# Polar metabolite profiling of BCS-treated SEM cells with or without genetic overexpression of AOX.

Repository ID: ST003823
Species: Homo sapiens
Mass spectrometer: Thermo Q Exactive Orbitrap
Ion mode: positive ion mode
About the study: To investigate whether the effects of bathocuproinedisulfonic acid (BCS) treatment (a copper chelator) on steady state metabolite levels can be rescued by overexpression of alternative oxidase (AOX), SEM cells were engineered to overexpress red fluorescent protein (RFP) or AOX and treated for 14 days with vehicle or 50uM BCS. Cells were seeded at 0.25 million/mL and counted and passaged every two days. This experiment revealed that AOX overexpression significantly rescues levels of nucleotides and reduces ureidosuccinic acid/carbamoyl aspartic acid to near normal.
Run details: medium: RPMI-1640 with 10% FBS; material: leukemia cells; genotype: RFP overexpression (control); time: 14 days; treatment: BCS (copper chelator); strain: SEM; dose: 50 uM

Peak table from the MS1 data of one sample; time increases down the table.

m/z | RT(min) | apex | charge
421.320 | 9.80 | 4.9e4 | -
184.086 | 9.82 | 4.2e5 | -
184.137 | 9.82 | 3.8e5 | -
242.126 | 9.82 | 2.5e5 | -
71.073 | 9.82 | 2.0e5 | -
263.049 | 9.82 | 1.9e5 | -
178.122 | 9.82 | 1.5e5 | -
298.095 | 9.82 | 1.5e5 | -
118.122 | 9.82 | 8.4e4 | -
156.101 | 9.82 | 5.5e4 | -
114.055 | 9.82 | 5.3e4 | -
582.207 | 9.85 | 1.4e5 | -
419.080 | 9.85 | 1.2e5 | -
116.034 | 9.85 | 6.2e4 | -
121.044 | 9.85 | 4.5e4 | -
119.085 | 9.85 | 3.5e4 | -
86.096 | 9.87 | 3.5e5 | -
92.046 | 9.87 | 1.4e5 | -
536.164 | 9.87 | 1.3e5 | -
331.000 | 9.87 | 1.3e5 | -
398.079 | 9.87 | 8.2e4 | -
155.070 | 9.87 | 7.2e4 | -
166.026 | 9.87 | 7.0e4 | -
166.062 | 9.87 | 6.7e4 | -
227.183 | 9.87 | 6.1e4 | -
151.111 | 9.87 | 5.8e4 | -
161.128 | 9.87 | 5.3e4 | -
107.070 | 9.87 | 5.2e4 | -
136.105 | 9.87 | 4.9e4 | -
132.065 | 9.90 | 5.2e5 | -
128.143 | 9.90 | 3.8e5 | -
249.107 | 9.90 | 3.4e5 | -
71.073 | 9.90 | 2.0e5 | -
247.092 | 9.90 | 1.8e5 | -
186.052 | 9.90 | 1.7e5 | -
369.116 | 9.90 | 1.3e5 | -
444.377 | 9.90 | 1.2e5 | -
95.101 | 9.90 | 7.8e4 | -
169.086 | 9.90 | 7.7e4 | -
425.042 | 9.90 | 6.8e4 | -
142.086 | 9.90 | 6.1e4 | -
434.332 | 9.90 | 6.0e4 | -
710.111 | 9.92 | 3.7e5 | 1
184.140 | 9.92 | 3.2e5 | -
76.458 | 9.92 | 9.7e4 | -
461.357 | 9.92 | 8.5e4 | -
371.313 | 9.92 | 8.1e4 | -
142.122 | 9.92 | 7.2e4 | -
256.175 | 9.92 | 6.7e4 | -
214.180 | 9.92 | 6.2e4 | -
330.007 | 9.92 | 4.7e4 | -
691.131 | 9.95 | 4.2e5 | 1
184.008 | 9.95 | 3.5e5 | -
184.089 | 9.95 | 2.6e5 | -
378.066 | 9.95 | 2.2e5 | -
345.104 | 9.95 | 1.9e5 | -
660.099 | 9.95 | 1.6e5 | -
336.139 | 9.95 | 1.5e5 | -
80.973 | 9.95 | 1.3e5 | -
184.103 | 9.95 | 1.3e5 | -
264.054 | 9.95 | 1.2e5 | -
338.084 | 9.95 | 6.4e4 | -
138.091 | 9.95 | 5.9e4 | -
167.034 | 9.95 | 5.0e4 | -
84.044 | 9.97 | 4.4e5 | -
102.127 | 9.97 | 3.2e5 | -
491.088 | 9.97 | 1.4e5 | -
716.150 | 9.97 | 1.3e5 | -
376.024 | 9.97 | 1.2e5 | -
184.119 | 9.97 | 1.1e5 | -
177.033 | 9.97 | 8.5e4 | -
300.200 | 9.97 | 8.3e4 | -
184.025 | 9.97 | 8.0e4 | -
379.104 | 9.97 | 7.7e4 | -
200.128 | 9.97 | 7.6e4 | -
203.175 | 9.97 | 7.5e4 | -
462.145 | 9.97 | 5.9e4 | -
191.044 | 9.97 | 5.5e4 | -
152.070 | 9.97 | 4.9e4 | -
71.571 | 9.97 | 4.7e4 | -
71.085 | 9.97 | 4.1e4 | -
475.093 | 10.00 | 4.0e5 | -
222.112 | 10.00 | 7.9e4 | -
126.265 | 10.00 | 7.5e4 | -
560.075 | 10.00 | 7.2e4 | -
309.078 | 10.00 | 7.2e4 | -
611.178 | 10.00 | 7.1e4 | -
367.002 | 10.00 | 6.7e4 | -
198.148 | 10.00 | 6.7e4 | -
141.018 | 10.00 | 6.4e4 | -
173.164 | 10.00 | 6.1e4 | -
207.158 | 10.00 | 5.2e4 | -
82.013 | 10.00 | 4.8e4 | -
159.149 | 10.00 | 4.7e4 | -
87.104 | 10.00 | 4.2e4 | -
306.074 | 10.02 | 5.2e5 | -
543.025 | 10.02 | 1.7e5 | -
416.052 | 10.02 | 1.2e5 | -
280.101 | 10.02 | 1.1e5 | -
190.047 | 10.02 | 1.0e5 | -
